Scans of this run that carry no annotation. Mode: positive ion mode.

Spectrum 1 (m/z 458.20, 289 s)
#1 423.1748; 100
#2 423.1250; 62
#3 405.1595; 84
#4 405.1158; 41
#5 395.1292; 48
#6 391.1437; 55
#7 377.1612; 59
#8 377.1220; 53
#9 363.1469; 53
#10 363.1047; 44
#11 359.1497; 58
#12 345.1342; 61
#13 345.0969; 46
#14 331.1184; 53
#15 327.1234; 46
#16 317.1386; 43
#17 299.1276; 48
#18 285.1128; 46

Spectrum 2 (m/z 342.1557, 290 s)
#1 325.1662; 28
#2 325.1291; 100
#3 324.1436; 39
#4 310.1282; 62
#5 307.1542; 42
#6 307.1182; 96
#7 293.1027; 26
#8 292.1190; 24
#9 289.1439; 29
#10 289.1078; 30
#11 279.1231; 58
#12 265.1070; 28
#13 264.1240; 30
#14 261.1128; 49
#15 247.0968; 27
#16 233.1181; 24
#17 229.0862; 21
#18 219.1020; 31

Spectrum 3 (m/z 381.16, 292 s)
#1 381.1582; 100
#2 363.1479; 73
#3 349.1389; 53
#4 345.1343; 46
#5 335.1509; 29
#6 321.1374; 31
#7 317.1396; 47
#8 303.1240; 53
#9 299.1278; 27
#10 285.1131; 36
#11 275.1287; 29
#12 271.1334; 39
#13 257.1175; 47
#14 243.1009; 31
#15 229.1224; 35
#16 215.1069; 36
#17 211.1124; 27
#18 201.0912; 30

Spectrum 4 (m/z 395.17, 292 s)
#1 395.1757; 100
#2 378.1583; 64
#3 377.1655; 84
#4 377.1157; 48
#5 363.1577; 48
#6 359.1508; 61
#7 349.1293; 40
#8 345.1388; 39
#9 331.1557; 52
#10 331.1198; 56
#11 317.1415; 52
#12 285.1489; 39
#13 271.1329; 54
#14 271.0977; 41
#15 257.1174; 48
#16 243.1012; 48
#17 229.1224; 40
#18 215.1074; 45

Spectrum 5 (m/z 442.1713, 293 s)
#1 425.1372; 49
#2 407.1727; 53
#3 407.1337; 100
#4 393.1145; 38
#5 389.1610; 48
#6 389.1227; 47
#7 379.1368; 51
#8 361.1659; 38
#9 361.1284; 54
#10 347.1132; 45
#11 343.1547; 33
#12 343.1180; 30
#13 333.1341; 32
#14 329.1393; 33
#15 329.1025; 44
#16 315.1230; 39
#17 301.1437; 33
#18 301.1072; 35

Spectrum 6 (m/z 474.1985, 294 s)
#1 439.1627; 100
#2 421.1506; 80
#3 411.1745; 45
#4 407.1349; 79
#5 393.1578; 62
#6 389.1217; 54
#7 379.1418; 68
#8 375.1444; 60
#9 361.1288; 86
#10 347.1137; 47
#11 343.1184; 52
#12 333.1337; 54
#13 329.1019; 41
#14 319.1177; 47
#15 315.1230; 45
#16 301.1072; 52
#17 287.1277; 44
#18 99.0443; 53

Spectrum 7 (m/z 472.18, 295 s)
#1 437.1361; 100
#2 419.1829; 71
#3 419.1236; 76
#4 409.1490; 69
#5 405.1123; 82
#6 391.1772; 52
#7 391.1359; 94
#8 377.1232; 88
#9 373.1261; 58
#10 359.1509; 64
#11 359.1125; 88
#12 345.1340; 53
#13 341.1395; 56
#14 331.1179; 63
#15 313.1069; 59
#16 299.1278; 69
#17 285.1124; 65
#18 215.1068; 56

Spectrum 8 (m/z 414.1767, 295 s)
#1 397.1489; 63
#2 379.1777; 28
#3 379.1393; 100
#4 365.1230; 33
#5 361.1662; 33
#6 361.1283; 53
#7 351.1445; 53
#8 347.1132; 33
#9 337.1289; 30
#10 333.1337; 59
#11 319.1183; 39
#12 315.1230; 31
#13 301.1073; 41
#14 291.1228; 23
#15 287.1282; 27
#16 273.1125; 33
#17 255.1024; 24
#18 245.1176; 22

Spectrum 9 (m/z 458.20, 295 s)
#1 447.3488; 41
#2 423.1733; 100
#3 423.1237; 51
#4 409.1559; 57
#5 405.1586; 90
#6 395.1279; 58
#7 391.1447; 52
#8 387.1433; 41
#9 377.1610; 69
#10 377.1227; 51
#11 373.1298; 44
#12 363.1452; 48
#13 363.1075; 46
#14 359.1498; 57
#15 345.1343; 77
#16 327.1233; 50
#17 317.1393; 50
#18 299.1277; 41

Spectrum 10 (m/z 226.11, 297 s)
#1 226.1082; 5
#2 194.0816; 100
#3 166.0865; 13
#4 152.0709; 63
#5 139.1120; 3

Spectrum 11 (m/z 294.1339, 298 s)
#1 294.1339; 21
#2 276.2322; 5
#3 276.1595; 2
#4 276.1232; 16
#5 262.1063; 2
#6 259.1174; 6
#7 258.1125; 8
#8 248.1275; 3
#9 234.1128; 2
#10 230.1175; 2
#11 191.0917; 24
#12 173.0812; 33
#13 155.0706; 33
#14 150.0916; 7
#15 138.0916; 2
#16 105.0548; 38
#17 87.0443; 100

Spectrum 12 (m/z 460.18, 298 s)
#1 425.1374; 100
#2 407.1816; 63
#3 407.1263; 79
#4 397.1506; 61
#5 393.1123; 62
#6 383.1311; 49
#7 379.1382; 81
#8 365.1232; 79
#9 361.1670; 51
#10 361.1283; 58
#11 347.1500; 57
#12 347.1129; 90
#13 333.1336; 54
#14 319.1182; 65
#15 301.1075; 71
#16 273.1125; 50
#17 133.0860; 49
#18 89.0599; 48

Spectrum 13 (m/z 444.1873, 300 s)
#1 427.1620; 37
#2 409.1497; 100
#3 395.1339; 31
#4 391.1775; 26
#5 391.1359; 58
#6 381.1584; 40
#7 377.1224; 49
#8 367.1398; 25
#9 363.1439; 64
#10 359.1127; 28
#11 349.1286; 62
#12 345.1338; 45
#13 331.1180; 53
#14 317.1389; 28
#15 313.1071; 27
#16 303.1226; 44
#17 285.1126; 40
#18 243.1022; 29

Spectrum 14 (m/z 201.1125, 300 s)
#1 201.1124; 41
#2 169.0862; 5
#3 161.0811; 11
#4 143.0705; 18
#5 141.0911; 3
#6 129.0547; 53
#7 115.0755; 47
#8 111.0442; 100
#9 97.0649; 14
#10 95.0856; 3
#11 83.0494; 24

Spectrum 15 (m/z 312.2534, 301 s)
#1 312.2519; 20
#2 295.1538; 5
#3 295.1172; 6
#4 294.2429; 45
#5 294.1338; 4
#6 280.1181; 4
#7 277.1425; 4
#8 277.1070; 4
#9 276.2325; 50
#10 249.1120; 3
#11 234.1124; 3
#12 186.1492; 100
#13 168.1387; 19
#14 142.1230; 3
#15 138.1280; 4
#16 124.0760; 2
#17 112.1122; 3
#18 109.1016; 3

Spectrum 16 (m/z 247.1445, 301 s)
#1 247.1453; 78
#2 230.1181; 33
#3 229.1380; 4
#4 215.1190; 6
#5 212.1076; 9
#6 204.1392; 3
#7 202.1230; 100
#8 200.0950; 4
#9 188.1075; 6
#10 187.1123; 4
#11 184.1127; 3
#12 176.1073; 6
#13 174.1280; 11
#14 174.0918; 15
#15 173.0961; 3
#16 173.0818; 4
#17 159.1171; 5
#18 159.0807; 3

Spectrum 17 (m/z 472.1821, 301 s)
#1 455.1469; 67
#2 437.1361; 100
#3 423.1222; 59
#4 419.1826; 76
#5 419.1232; 85
#6 409.1472; 79
#7 405.1127; 62
#8 391.1360; 80
#9 377.1653; 50
#10 377.1211; 76
#11 373.1249; 56
#12 359.1498; 71
#13 359.1130; 56
#14 345.1342; 54
#15 341.1393; 53
#16 331.1173; 61
#17 313.1068; 50
#18 299.1279; 52

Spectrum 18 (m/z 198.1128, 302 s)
#1 198.1128; 42
#2 180.1385; 6
#3 180.1107; 2
#4 166.0866; 15
#5 152.1072; 5
#6 138.0915; 20
#7 124.0760; 100
#8 121.0654; 2
#9 110.0602; 2
#10 96.0809; 2
#11 95.0857; 2

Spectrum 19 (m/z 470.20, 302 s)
#1 453.1862; 41
#2 435.1711; 100
#3 421.1551; 36
#4 417.1571; 71
#5 407.1777; 32
#6 403.1429; 35
#7 399.1426; 36
#8 389.1632; 60
#9 375.1479; 47
#10 371.1497; 41
#11 361.1280; 33
#12 357.1341; 58
#13 343.1539; 30
#14 339.1226; 31
#15 329.1391; 39
#16 311.1285; 42
#17 283.1333; 31
#18 227.1075; 30

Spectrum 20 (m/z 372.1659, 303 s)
#1 355.1395; 59
#2 337.1654; 37
#3 337.1286; 100
#4 323.1129; 29
#5 319.1545; 32
#6 319.1177; 44
#7 309.1335; 51
#8 305.1022; 27
#9 295.1180; 24
#10 291.1231; 49
#11 277.1075; 45
#12 273.1126; 25
#13 263.1283; 26
#14 259.0969; 30
#15 249.1127; 23
#16 245.1178; 24
#17 231.1023; 30
#18 203.1068; 23

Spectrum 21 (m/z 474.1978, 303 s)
#1 447.3497; 40
#2 439.1616; 100
#3 425.1472; 47
#4 421.1468; 90
#5 411.1711; 41
#6 407.1355; 64
#7 393.1575; 73
#8 389.1198; 49
#9 379.1412; 61
#10 365.1236; 43
#11 361.1286; 91
#12 347.1129; 54
#13 343.1183; 55
#14 333.1342; 58
#15 329.1021; 56
#16 315.1229; 54
#17 301.1075; 56
#18 255.1035; 43

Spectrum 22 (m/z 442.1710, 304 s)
#1 425.1361; 82
#2 407.1718; 94
#3 407.1331; 100
#4 389.1609; 85
#5 389.1219; 49
#6 379.1363; 62
#7 375.1039; 46
#8 371.1491; 47
#9 361.1660; 53
#10 361.1283; 68
#11 347.1502; 51
#12 347.1126; 55
#13 343.1547; 52
#14 329.1391; 56
#15 329.1022; 44
#16 315.1229; 56
#17 301.1073; 49
#18 255.1025; 44

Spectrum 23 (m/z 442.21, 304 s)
#1 425.1850; 39
#2 425.1432; 58
#3 407.1718; 77
#4 407.1332; 100
#5 393.1129; 42
#6 389.1605; 69
#7 389.1225; 59
#8 379.1362; 63
#9 375.1484; 38
#10 361.1662; 55
#11 361.1279; 65
#12 347.1500; 40
#13 347.1127; 46
#14 343.1546; 50
#15 329.1388; 55
#16 315.1232; 47
#17 301.1074; 42
#18 287.1280; 39

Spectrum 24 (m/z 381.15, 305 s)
#1 363.1465; 100
#2 349.1375; 77
#3 345.1343; 80
#4 335.1507; 55
#5 331.1221; 43
#6 317.1393; 96
#7 303.1236; 52
#8 299.1283; 52
#9 289.1442; 37
#10 285.1129; 57
#11 275.1291; 46
#12 271.1335; 42
#13 257.1172; 66
#14 243.1378; 37
#15 243.1015; 46
#16 229.1226; 52
#17 215.1073; 65
#18 173.0968; 43

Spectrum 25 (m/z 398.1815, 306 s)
#1 398.1829; 23
#2 381.1559; 82
#3 363.1819; 22
#4 363.1446; 100
#5 349.1302; 26
#6 345.1339; 50
#7 335.1490; 47
#8 331.1185; 25
#9 321.1346; 19
#10 317.1388; 59
#11 303.1230; 32
#12 299.1279; 30
#13 289.1436; 25
#14 285.1124; 27
#15 275.1282; 23
#16 257.1177; 28
#17 229.1226; 18
#18 215.1077; 20

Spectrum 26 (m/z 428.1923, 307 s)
#1 411.1703; 58
#2 393.1553; 100
#3 393.1159; 33
#4 379.1427; 39
#5 375.1446; 67
#6 365.1606; 43
#7 361.1290; 41
#8 351.1454; 25
#9 347.1498; 52
#10 333.1341; 45
#11 329.1385; 34
#12 315.1230; 40
#13 301.1437; 36
#14 287.1281; 34
#15 273.1125; 24
#16 269.1175; 28
#17 241.1225; 24
#18 227.1075; 24

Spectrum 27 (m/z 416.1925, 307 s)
#1 399.1694; 43
#2 381.1578; 100
#3 381.1186; 43
#4 367.1420; 49
#5 363.1469; 72
#6 353.1628; 54
#7 349.1312; 49
#8 335.1511; 64
#9 335.1142; 42
#10 331.1199; 41
#11 321.1356; 58
#12 317.1405; 41
#13 303.1247; 65
#14 289.1092; 37
#15 275.1297; 45
#16 261.1139; 37
#17 257.1176; 34
#18 215.1071; 33

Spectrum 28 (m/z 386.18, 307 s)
#1 369.1570; 57
#2 351.1462; 100
#3 351.1076; 21
#4 337.1283; 34
#5 333.1349; 55
#6 323.1504; 39
#7 323.1139; 18
#8 319.1194; 32
#9 309.1349; 22
#10 305.1398; 48
#11 291.1241; 37
#12 287.1292; 29
#13 277.1086; 17
#14 273.1138; 32
#15 259.1332; 19
#16 245.1175; 27
#17 231.1018; 22
#18 203.1071; 19

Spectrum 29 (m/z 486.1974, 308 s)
#1 486.1958; 47
#2 469.1695; 48
#3 451.1577; 100
#4 447.3488; 48
#5 437.1420; 54
#6 433.1460; 95
#7 423.1700; 53
#8 419.1324; 86
#9 405.1547; 74
#10 401.1202; 53
#11 391.1392; 80
#12 387.1417; 51
#13 373.1276; 67
#14 355.1176; 44
#15 345.1338; 66
#16 327.1233; 56
#17 285.1124; 51
#18 269.1175; 44

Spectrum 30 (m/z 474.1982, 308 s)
#1 439.1603; 100
#2 425.1458; 60
#3 421.1467; 86
#4 411.1698; 57
#5 407.1339; 84
#6 393.1572; 77
#7 389.1217; 65
#8 379.1420; 71
#9 375.1454; 53
#10 361.1288; 78
#11 351.1451; 45
#12 347.1130; 57
#13 343.1184; 67
#14 333.1338; 57
#15 319.1178; 56
#16 315.1229; 56
#17 301.1076; 55
#18 273.1127; 43

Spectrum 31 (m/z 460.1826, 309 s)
#1 425.1835; 64
#2 425.1358; 85
#3 407.1805; 86
#4 407.1248; 100
#5 397.1479; 73
#6 393.1127; 72
#7 379.1393; 81
#8 375.1042; 58
#9 365.1215; 91
#10 361.1283; 58
#11 347.1499; 68
#12 347.1126; 82
#13 333.1343; 57
#14 329.1384; 55
#15 319.1178; 69
#16 301.1432; 57
#17 301.1070; 66
#18 259.0972; 54

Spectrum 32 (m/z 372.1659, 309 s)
#1 355.1390; 59
#2 340.1391; 26
#3 337.1654; 42
#4 337.1283; 100
#5 323.1131; 36
#6 319.1545; 32
#7 319.1178; 45
#8 309.1335; 55
#9 305.1021; 36
#10 291.1589; 24
#11 291.1230; 57
#12 277.1074; 44
#13 273.1125; 22
#14 263.1283; 23
#15 259.0968; 30
#16 249.1127; 24
#17 245.1180; 27
#18 231.1023; 31

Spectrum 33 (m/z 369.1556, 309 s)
#1 369.1546; 71
#2 352.1437; 84
#3 351.1463; 88
#4 333.1342; 85
#5 305.1390; 100
#6 291.1233; 89
#7 287.1281; 68
#8 273.1127; 95
#9 259.1333; 64
#10 259.0972; 60
#11 245.1175; 92
#12 231.1021; 79
#13 227.1072; 64
#14 217.1225; 71
#15 213.0918; 61
#16 203.1069; 82
#17 185.0968; 66
#18 109.0651; 62

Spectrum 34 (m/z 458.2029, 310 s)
#1 441.1851; 41
#2 423.1706; 100
#3 409.1545; 38
#4 405.1556; 87
#5 391.1423; 56
#6 387.1440; 41
#7 377.1625; 81
#8 377.1216; 36
#9 373.1288; 54
#10 363.1464; 62
#11 359.1497; 53
#12 345.1340; 71
#13 331.1178; 44
#14 327.1233; 47
#15 317.1390; 47
#16 303.1224; 38
#17 299.1280; 44
#18 285.1126; 46

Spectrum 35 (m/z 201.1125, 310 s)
#1 201.1123; 40
#2 169.0862; 5
#3 161.0811; 11
#4 143.0705; 18
#5 141.0911; 3
#6 129.0548; 52
#7 123.0805; 2
#8 115.0755; 48
#9 111.0442; 100
#10 97.0649; 13
#11 95.0856; 3
#12 83.0494; 23

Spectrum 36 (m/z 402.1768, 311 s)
#1 385.1487; 42
#2 367.1393; 100
#3 353.1241; 44
#4 349.1656; 32
#5 349.1283; 58
#6 339.1444; 63
#7 335.1131; 55
#8 325.1284; 44
#9 321.1335; 65
#10 317.1022; 32
#11 307.1180; 72
#12 303.1231; 34
#13 293.1386; 29
#14 289.1074; 56
#15 261.1125; 42
#16 247.0965; 34
#17 243.1022; 31
#18 219.1015; 31

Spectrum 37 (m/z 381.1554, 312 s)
#1 381.1562; 100
#2 363.1464; 68
#3 349.1369; 54
#4 345.1334; 48
#5 335.1507; 38
#6 317.1393; 66
#7 303.1241; 58
#8 299.1280; 40
#9 285.1123; 43
#10 275.1282; 37
#11 271.1331; 35
#12 257.1174; 54
#13 243.1018; 35
#14 229.1226; 47
#15 215.1073; 45
#16 211.1128; 32
#17 187.1124; 33
#18 157.1014; 32

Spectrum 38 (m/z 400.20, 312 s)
#1 400.1989; 69
#2 383.1708; 48
#3 383.1338; 49
#4 365.1606; 100
#5 365.1229; 70
#6 347.1496; 73
#7 341.1432; 35
#8 337.1653; 41
#9 337.1281; 59
#10 333.1339; 35
#11 319.1546; 62
#12 319.1179; 47
#13 305.1386; 40
#14 305.1021; 44
#15 301.1435; 41
#16 291.1231; 34
#17 287.1282; 47
#18 251.1856; 34

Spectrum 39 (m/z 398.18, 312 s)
#1 398.1850; 20
#2 381.1558; 77
#3 363.1823; 21
#4 363.1446; 100
#5 349.1294; 27
#6 345.1337; 43
#7 335.1495; 44
#8 331.1183; 21
#9 321.1347; 19
#10 317.1389; 55
#11 303.1230; 34
#12 299.1278; 27
#13 289.1437; 21
#14 285.1125; 23
#15 275.1284; 19
#16 271.1331; 22
#17 257.1177; 22
#18 229.1226; 19

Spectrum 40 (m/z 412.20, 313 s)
#1 412.2050; 35
#2 395.1710; 75
#3 395.1325; 35
#4 377.1604; 100
#5 377.1219; 50
#6 363.1466; 24
#7 359.1498; 66
#8 349.1659; 33
#9 349.1283; 38
#10 345.1339; 28
#11 341.1388; 27
#12 331.1544; 57
#13 331.1174; 29
#14 317.1392; 40
#15 313.1435; 41
#16 299.1280; 36
#17 285.1490; 28
#18 271.1335; 31

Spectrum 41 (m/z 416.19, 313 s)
#1 399.1705; 46
#2 381.1549; 100
#3 381.1170; 56
#4 367.1406; 55
#5 363.1447; 75
#6 353.1603; 56
#7 349.1288; 56
#8 339.1446; 40
#9 335.1495; 65
#10 331.1180; 44
#11 321.1337; 73
#12 321.0969; 42
#13 317.1387; 46
#14 303.1227; 75
#15 285.1125; 40
#16 275.1281; 49
#17 261.1127; 44
#18 117.0548; 84

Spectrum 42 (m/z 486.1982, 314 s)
#1 451.1582; 100
#2 447.3475; 50
#3 437.1429; 50
#4 433.1411; 75
#5 423.1682; 54
#6 419.1299; 68
#7 405.1556; 80
#8 391.1392; 83
#9 387.1432; 56
#10 373.1286; 88
#11 359.1112; 47
#12 355.1178; 57
#13 345.1336; 63
#14 331.1181; 44
#15 327.1231; 65
#16 313.1067; 43
#17 161.0963; 53
#18 83.0495; 44

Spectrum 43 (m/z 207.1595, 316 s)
#1 151.0967; 8
#2 145.1225; 3
#3 133.0861; 14
#4 107.0704; 4
#5 101.0962; 13
#6 89.0599; 100
#7 83.0858; 6

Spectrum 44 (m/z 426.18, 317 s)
#1 409.1445; 73
#2 391.1777; 47
#3 391.1390; 100
#4 377.1208; 27
#5 373.1660; 45
#6 373.1277; 45
#7 363.1452; 58
#8 359.1126; 27
#9 345.1708; 37
#10 345.1336; 51
#11 331.1183; 49
#12 327.1600; 28
#13 327.1229; 27
#14 317.1390; 29
#15 313.1434; 29
#16 313.1071; 29
#17 285.1125; 40
#18 243.1019; 27

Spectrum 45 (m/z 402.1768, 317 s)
#1 402.1827; 46
#2 385.1472; 40
#3 367.1391; 100
#4 353.1237; 42
#5 349.1655; 30
#6 349.1285; 50
#7 339.1448; 56
#8 335.1126; 48
#9 325.1285; 39
#10 321.1335; 54
#11 307.1178; 53
#12 303.1229; 29
#13 289.1073; 46
#14 279.1229; 31
#15 261.1126; 46
#16 247.0970; 34
#17 181.0500; 54
#18 155.0342; 69

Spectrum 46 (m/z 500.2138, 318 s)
#1 465.1840; 100
#2 451.1698; 58
#3 447.3476; 62
#4 447.1674; 87
#5 433.1541; 85
#6 429.1519; 60
#7 419.1783; 91
#8 415.1391; 66
#9 405.1620; 77
#10 387.1460; 98
#11 369.1345; 68
#12 359.1511; 55
#13 345.1341; 63
#14 341.1393; 67
#15 327.1228; 69
#16 313.1440; 57
#17 299.1281; 55
#18 281.1178; 55

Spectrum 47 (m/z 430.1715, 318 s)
#1 413.1356; 45
#2 395.1718; 72
#3 395.1336; 100
#4 381.1122; 43
#5 377.1605; 72
#6 377.1222; 44
#7 367.1394; 60
#8 363.1454; 55
#9 363.1074; 52
#10 349.1655; 46
#11 349.1288; 68
#12 345.1344; 49
#13 335.1500; 46
#14 335.1130; 71
#15 317.1391; 60
#16 317.1024; 57
#17 303.1229; 48
#18 289.1078; 51

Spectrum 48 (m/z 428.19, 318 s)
#1 428.1947; 27
#2 411.1703; 51
#3 393.1552; 100
#4 379.1408; 35
#5 375.1443; 55
#6 365.1605; 43
#7 361.1290; 40
#8 351.1449; 32
#9 347.1497; 51
#10 343.1182; 27
#11 333.1339; 51
#12 329.1389; 36
#13 315.1229; 55
#14 301.1437; 30
#15 301.1074; 29
#16 287.1285; 36
#17 273.1127; 31
#18 269.1173; 29

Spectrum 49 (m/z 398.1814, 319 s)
#1 381.1549; 82
#2 363.1822; 35
#3 363.1443; 100
#4 349.1292; 32
#5 345.1708; 46
#6 345.1336; 49
#7 335.1496; 54
#8 331.1186; 25
#9 321.1345; 24
#10 317.1388; 57
#11 303.1230; 43
#12 299.1277; 31
#13 289.1439; 30
#14 285.1125; 25
#15 275.1285; 25
#16 271.1331; 27
#17 257.1179; 30
#18 229.1229; 20

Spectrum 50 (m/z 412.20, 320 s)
#1 412.2049; 29
#2 395.1714; 74
#3 395.1324; 39
#4 377.1605; 100
#5 377.1220; 48
#6 363.1478; 33
#7 359.1500; 58
#8 349.1653; 43
#9 349.1279; 39
#10 345.1339; 31
#11 331.1543; 64
#12 331.1178; 26
#13 317.1390; 43
#14 313.1437; 36
#15 303.1228; 29
#16 299.1278; 40
#17 285.1488; 34
#18 271.1332; 34

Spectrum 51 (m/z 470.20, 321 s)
#1 453.1804; 54
#2 435.1677; 100
#3 421.1551; 43
#4 417.1533; 66
#5 407.1758; 43
#6 403.1388; 49
#7 389.1619; 66
#8 385.1269; 30
#9 375.1467; 53
#10 371.1500; 37
#11 357.1337; 55
#12 343.1521; 31
#13 339.1233; 30
#14 329.1386; 37
#15 315.1231; 30
#16 311.1279; 44
#17 297.1122; 28
#18 283.1329; 29

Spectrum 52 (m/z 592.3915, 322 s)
#1 575.3658; 20
#2 447.3468; 4
#3 283.1761; 5
#4 239.1493; 8
#5 231.1597; 4
#6 221.1386; 3
#7 195.1229; 3
#8 187.1331; 13
#9 177.1125; 19
#10 143.1071; 14
#11 133.0862; 77
#12 131.0708; 5
#13 113.0961; 3
#14 107.0705; 3
#15 99.0806; 33
#16 89.0599; 100
#17 87.0443; 19
#18 81.0702; 11

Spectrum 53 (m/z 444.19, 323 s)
#1 427.1592; 41
#2 409.1471; 100
#3 395.1315; 56
#4 391.1777; 33
#5 391.1388; 61
#6 381.1551; 58
#7 377.1216; 64
#8 363.1449; 69
#9 359.1127; 33
#10 349.1287; 64
#11 345.1338; 39
#12 331.1178; 58
#13 317.1387; 39
#14 303.1228; 53
#15 289.1073; 36
#16 285.1125; 32
#17 271.0967; 34
#18 243.1022; 33

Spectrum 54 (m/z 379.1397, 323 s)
#1 363.1460; 74
#2 349.1345; 54
#3 345.1340; 45
#4 331.1201; 45
#5 317.1395; 56
#6 303.1234; 56
#7 285.1124; 49
#8 275.1284; 40
#9 271.1335; 49
#10 261.1119; 36
#11 257.1172; 58
#12 243.1013; 40
#13 229.1224; 53
#14 215.1073; 39
#15 201.0911; 41
#16 196.0972; 58
#17 173.0962; 41
#18 164.0709; 100

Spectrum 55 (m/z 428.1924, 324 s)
#1 411.1682; 42
#2 393.1556; 100
#3 379.1395; 42
#4 375.1443; 58
#5 365.1604; 46
#6 361.1288; 47
#7 351.1452; 31
#8 347.1495; 57
#9 333.1338; 51
#10 329.1383; 29
#11 319.1175; 23
#12 315.1227; 42
#13 301.1435; 23
#14 287.1278; 30
#15 273.1123; 25
#16 269.1175; 27
#17 245.1171; 25
#18 227.1073; 23

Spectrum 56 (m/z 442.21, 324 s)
#1 425.1935; 48
#2 425.1424; 48
#3 407.1715; 100
#4 407.1326; 88
#5 393.1113; 43
#6 389.1636; 75
#7 379.1350; 56
#8 375.1457; 50
#9 375.1066; 42
#10 361.1659; 65
#11 361.1281; 61
#12 347.1495; 53
#13 347.1124; 53
#14 343.1551; 50
#15 329.1389; 75
#16 315.1232; 43
#17 301.1435; 49
#18 301.1075; 43

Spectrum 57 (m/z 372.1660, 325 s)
#1 355.1766; 23
#2 355.1390; 63
#3 337.1655; 47
#4 337.1283; 100
#5 323.1128; 43
#6 319.1544; 37
#7 319.1176; 32
#8 309.1333; 49
#9 305.1387; 22
#10 305.1021; 34
#11 295.1177; 28
#12 291.1229; 54
#13 277.1074; 55
#14 263.1282; 30
#15 259.1332; 26
#16 259.0969; 32
#17 249.1124; 30
#18 231.1021; 32

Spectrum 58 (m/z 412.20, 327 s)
#1 395.1714; 60
#2 395.1326; 30
#3 377.1604; 100
#4 377.1217; 40
#5 363.1453; 30
#6 359.1496; 58
#7 349.1653; 39
#8 349.1283; 39
#9 345.1342; 30
#10 331.1544; 59
#11 331.1177; 24
#12 317.1391; 41
#13 313.1433; 36
#14 303.1596; 22
#15 299.1278; 33
#16 289.1435; 24
#17 285.1489; 24
#18 271.1332; 30

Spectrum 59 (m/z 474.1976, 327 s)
#1 439.1581; 89
#2 425.1444; 66
#3 421.1458; 99
#4 411.1693; 48
#5 407.1310; 94
#6 393.1548; 75
#7 389.1173; 60
#8 379.1396; 100
#9 375.1468; 50
#10 365.1205; 52
#11 361.1284; 90
#12 347.1128; 52
#13 343.1177; 54
#14 333.1336; 66
#15 319.1181; 51
#16 315.1229; 57
#17 301.1077; 59
#18 287.1282; 51

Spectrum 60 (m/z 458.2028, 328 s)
#1 441.1823; 34
#2 423.1683; 100
#3 409.1531; 44
#4 405.1550; 77
#5 395.1784; 35
#6 391.1386; 69
#7 377.1620; 62
#8 373.1286; 46
#9 363.1447; 64
#10 359.1497; 39
#11 349.1293; 40
#12 345.1342; 75
#13 327.1231; 36
#14 317.1389; 53
#15 303.1226; 36
#16 299.1278; 50
#17 285.1125; 41
#18 257.1178; 36

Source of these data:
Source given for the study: environmental samples
MS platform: Q Exactive
Preparation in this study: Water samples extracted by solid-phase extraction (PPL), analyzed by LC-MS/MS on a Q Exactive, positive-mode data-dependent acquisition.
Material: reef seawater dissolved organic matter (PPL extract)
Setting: coral reef, Moorea
Extract: solid-phase extraction (PPL)
Data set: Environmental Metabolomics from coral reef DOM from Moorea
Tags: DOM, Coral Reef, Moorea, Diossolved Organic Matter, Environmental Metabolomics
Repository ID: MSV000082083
